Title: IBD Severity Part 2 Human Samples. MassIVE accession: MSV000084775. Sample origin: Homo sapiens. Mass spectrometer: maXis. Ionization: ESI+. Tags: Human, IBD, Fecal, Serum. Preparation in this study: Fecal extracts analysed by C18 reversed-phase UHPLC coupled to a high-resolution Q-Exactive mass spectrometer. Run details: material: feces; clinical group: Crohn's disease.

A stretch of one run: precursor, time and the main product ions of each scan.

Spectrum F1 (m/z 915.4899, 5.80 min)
m/z           Intensität
180.096       43
331.069       128
423.354       43
437.193       999
438.196       167
499.326       53

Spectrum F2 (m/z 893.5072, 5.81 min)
m/z           Intensität
115.039       29
127.039       80
141.018       104
145.049       245
177.168       42
191.178       41
201.163       67
203.181       52
217.157       31
217.194       50
218.198       54
229.196       60
245.230       31
269.240       30
405.353       228
406.353       77
423.361       999
424.364       399
425.365       44
437.195       49
438.191       35
441.371       30
567.406       102
568.409       48
581.379       99
582.389       36
599.399       76
600.395       50

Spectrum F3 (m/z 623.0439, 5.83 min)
m/z           Intensität
289.940       50
331.956       96
351.961       60
393.969       209
395.966       60
413.975       132
415.974       125
455.987       139
457.986       49
475.994       262
477.989       269
478.989       72
540.005       999
541.008       106
558.017       313

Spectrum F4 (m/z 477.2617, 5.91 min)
m/z           Intensität
82.943        25
95.086        44
133.101       37
135.117       16
149.094       15
161.133       16
165.089       20
222.155       14
259.173       15
309.223       19
327.238       15
395.226       155
396.233       26
413.238       233
414.243       53
431.247       609
432.251       210
433.244       50
435.244       26
439.262       16
449.188       16
449.258       999
450.262       290
451.262       46
467.268       150
468.275       44
474.295       21
475.306       34

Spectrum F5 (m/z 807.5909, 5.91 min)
m/z           Intensität
240.139       15
355.164       17
357.278       60
415.281       999
416.288       260
417.291       82
433.292       319
434.294       62
452.232       16
497.355       17
743.257       16

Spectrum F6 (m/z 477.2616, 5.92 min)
m/z           Intensität
81.070        50
101.060       49
105.067       42
109.103       49
119.083       46
122.071       32
165.092       98
173.131       33
177.127       35
203.151       32
205.161       33
280.168       30
293.131       33
331.264       32
395.226       113
396.236       45
413.241       230
414.230       42
417.223       37
431.247       723
432.247       246
433.260       37
449.257       999
450.258       367
452.271       37
467.265       187
468.268       69
475.301       79

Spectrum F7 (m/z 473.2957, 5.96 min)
m/z           Intensität
80.947        115
121.100       66
135.115       62
165.090       102
199.153       60
221.137       54
311.197       62
357.286       73
374.201       67
395.227       189
413.236       680
414.239       108
415.282       639
416.284       189
417.312       72
423.288       60
431.246       999
432.254       196
433.291       57
434.296       72
437.265       75
449.257       818
450.261       73
453.348       221
454.356       123
467.267       261
468.259       81
471.359       252

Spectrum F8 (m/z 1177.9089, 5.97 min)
m/z           Intensität
339.269       21
357.279       663
358.282       169
359.285       21
375.290       336
376.293       88
377.296       14
393.300       62
394.302       17
767.582       104
768.586       52
769.590       14
785.593       999
786.596       542
787.600       153
788.605       26

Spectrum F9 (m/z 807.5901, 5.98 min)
m/z           Intensität
357.279       116
358.283       38
415.282       999
416.285       270
417.288       40
433.292       148
434.296       36
599.414       12
608.420       60
608.921       53
609.423       24
805.529       17

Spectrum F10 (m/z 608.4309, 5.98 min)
m/z           Intensität
195.136       15
215.180       15
221.155       12
243.211       12
261.184       13
339.267       46
340.268       13
357.279       999
358.282       262
359.285       33
375.290       14
394.265       28
403.267       53
403.770       32
412.273       90
412.776       49
413.276       15
421.278       58
421.782       35
431.245       47
432.245       14
449.258       78
450.262       22
467.267       45
590.910       15
599.416       44
599.919       36
600.419       17

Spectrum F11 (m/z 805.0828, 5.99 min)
m/z           Intensität
357.279       57
358.284       17
375.288       14
410.326       26
413.265       17
415.282       999
416.286       199
417.289       22
433.293       154
434.296       28
599.414       11
608.419       261
608.921       192
609.423       96
609.923       31
610.423       10

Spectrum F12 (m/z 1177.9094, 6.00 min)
m/z           Intensität
339.268       21
357.279       705
358.283       179
359.286       25
375.290       356
376.293       91
377.297       15
393.300       66
394.304       16
767.583       102
768.587       51
769.591       14
785.593       999
786.596       508
787.600       147
788.603       25

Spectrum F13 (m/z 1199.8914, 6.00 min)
m/z           Intensität
357.280       11
413.267       40
414.269       11
415.282       671
416.286       163
417.288       24
433.292       100
434.296       23
608.420       30
608.922       32
609.425       12
805.562       15
807.575       999
808.578       510
809.582       144
810.581       22

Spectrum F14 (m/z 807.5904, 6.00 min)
m/z           Intensität
357.279       126
358.282       38
412.272       13
413.266       91
414.269       24
415.282       999
416.285       263
417.287       41
433.293       148
434.296       38
599.414       10
608.419       52
608.921       40
609.422       18
805.529       17

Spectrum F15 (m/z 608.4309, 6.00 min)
m/z           Intensität
215.178       13
261.186       14
321.258       20
339.268       52
357.279       999
358.282       273
359.286       51
394.262       14
402.261       21
403.271       51
403.768       30
404.272       14
411.266       17
411.764       28
412.272       64
412.774       39
413.277       18
421.276       47
421.778       29
431.245       40
447.242       13
449.257       99
450.260       28
467.273       37
590.408       25
590.908       18
599.415       21
599.912       23

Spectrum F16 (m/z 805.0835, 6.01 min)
m/z           Intensität
357.279       74
358.282       15
375.289       20
410.326       32
411.328       10
413.267       167
414.270       41
415.282       999
416.285       203
417.289       23
433.293       151
434.294       30
599.414       14
599.918       12
607.411       28
607.912       15
608.419       244
608.921       180
609.422       84
609.924       26
610.420       11

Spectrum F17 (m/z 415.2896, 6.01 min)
m/z           Intensität
93.069        122
95.085        304
105.070       158
107.086       224
109.101       253
119.085       232
121.101       230
133.101       422
135.117       289
145.101       178
147.115       315
149.130       275
159.115       193
161.132       255
175.149       228
187.150       245
195.136       157
211.151       170
215.179       244
221.157       148
247.167       220
275.204       124
276.205       127
357.279       999
358.282       437
395.227       403
396.234       284
413.237       806

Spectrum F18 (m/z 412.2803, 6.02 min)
m/z           Intensität
81.070        38
107.085       46
109.101       39
133.101       33
135.117       94
147.118       31
149.132       54
161.132       32
163.149       53
175.147       52
189.164       39
195.138       93
201.163       33
207.137       31
215.180       86
221.155       52
229.193       31
235.169       46
243.210       47
247.169       72
261.185       44
275.202       56
321.254       47
339.270       63
355.262       32
357.277       999
358.282       269
359.286       35

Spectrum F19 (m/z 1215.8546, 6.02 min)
m/z           Intensität
357.280       34
375.291       12
419.351       16
431.253       27
785.590       29
786.586       11
821.529       71
822.528       43
823.539       999
824.035       27
824.544       542
825.547       156
826.546       39
827.540       36
828.556       14
829.562       78
830.555       31

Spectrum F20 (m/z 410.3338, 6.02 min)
m/z           Intensität
93.070        80
95.085        149
105.069       100
107.086       128
109.101       113
119.086       95
121.101       105
133.101       135
135.116       294
147.117       247
149.131       113
159.116       88
161.131       228
175.148       143
177.127       76
191.143       87
195.138       113
201.163       124
203.177       110
215.180       208
221.155       175
247.170       125
261.187       110
275.201       110
339.270       102
357.279       999
358.283       289
395.225       321

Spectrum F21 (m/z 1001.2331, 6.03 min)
m/z           Intensität
357.277       33
358.288       22
600.922       19
605.334       24
606.309       28
606.424       19
606.932       18
607.260       24
607.300       24
607.348       45
607.405       86
607.909       80
608.349       25
608.420       999
608.923       830
609.331       30
609.419       328
609.926       110
610.424       70
611.406       20
804.562       77
805.070       85
805.569       49
806.090       46
806.574       28
823.541       30
824.562       20
997.608       27

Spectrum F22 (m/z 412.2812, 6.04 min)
m/z           Intensität
133.099       30
135.115       76
147.115       37
149.133       51
161.132       74
163.146       36
175.148       49
189.161       46
195.138       66
201.164       37
203.179       36
207.138       30
215.176       83
221.153       42
229.194       48
243.214       48
247.168       89
261.187       62
263.199       42
275.202       51
321.257       52
339.268       64
355.264       33
357.278       999
358.281       280
359.285       33
395.222       57
397.309       105

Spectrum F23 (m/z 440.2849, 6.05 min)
m/z           Intensität
81.069        50
91.053        45
95.084        107
97.100        75
98.988        47
105.077       39
107.086       95
109.100       99
119.085       83
121.103       67
123.120       45
133.098       51
135.119       103
145.100       45
147.117       77
159.118       71
175.148       50
199.157       40
221.155       54
268.264       120
285.122       45
299.259       999
300.262       77
357.282       142
383.331       70
413.240       90
431.248       76
432.247       60

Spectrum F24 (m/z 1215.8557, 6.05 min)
m/z           Intensität
357.278       91
358.282       46
551.248       29
632.408       31
785.593       70
821.526       87
822.526       58
823.538       999
824.048       34
824.539       431
825.536       137
829.563       177

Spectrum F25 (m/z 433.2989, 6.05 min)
m/z           Intensität
81.072        68
95.087        139
105.068       84
107.085       134
109.101       99
121.100       117
133.100       131
135.117       107
147.116       97
149.133       207
161.132       78
163.149       68
175.149       95
177.165       75
187.148       67
201.164       118
203.178       82
207.138       68
215.179       163
243.212       71
247.171       126
357.278       701
358.280       221
395.226       440
396.229       111
413.237       577
414.238       260
431.247       999

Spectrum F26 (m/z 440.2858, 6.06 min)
m/z           Intensität
69.071        115
71.085        86
81.067        137
83.085        125
85.028        75
95.086        233
107.084       93
109.103       148
119.085       77
121.099       97
123.115       100
133.100       73
135.118       74
149.135       141
151.072       78
151.145       73
155.008       115
157.102       84
169.096       91
191.183       84
243.227       82
268.263       353
299.258       999
300.259       155
357.278       112
358.281       120
413.239       83
431.247       163

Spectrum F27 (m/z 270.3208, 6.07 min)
m/z           Intensität
79.053        129
129.074       133
185.208       156
186.221       999
197.130       129
239.107       176

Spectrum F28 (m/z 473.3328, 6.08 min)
m/z           Intensität
81.070        208
85.028        729
121.100       284
131.085       446
133.104       327
135.118       223
139.110       230
169.118       262
171.959       241
185.132       252
190.176       219
191.118       291
214.917       216
215.178       230
278.859       208
306.279       805
413.237       819
415.282       356
429.230       205
431.243       999
432.256       216
449.260       855
450.258       327
457.294       252
470.416       230
471.274       248
471.302       352

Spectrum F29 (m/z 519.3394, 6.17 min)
m/z           Intensität
81.073        46
119.085       43
133.100       93
184.073       999
205.161       44
263.161       46
298.149       41
311.197       44
341.149       39
407.140       42
431.258       42
439.176       46
475.307       49
503.334       43
516.303       47
517.313       110
517.363       75
519.332       141

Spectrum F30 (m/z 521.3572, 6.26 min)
m/z           Intensität
86.097        66
104.107       253
119.089       23
125.001       64
136.933       17
145.099       18
147.118       23
151.109       21
184.073       999
185.080       32
199.148       19
252.893       17
258.111       16
263.168       21
275.152       16
299.183       16
306.137       17
329.244       16
337.274       25
389.196       18
428.173       18
502.334       20
519.327       67
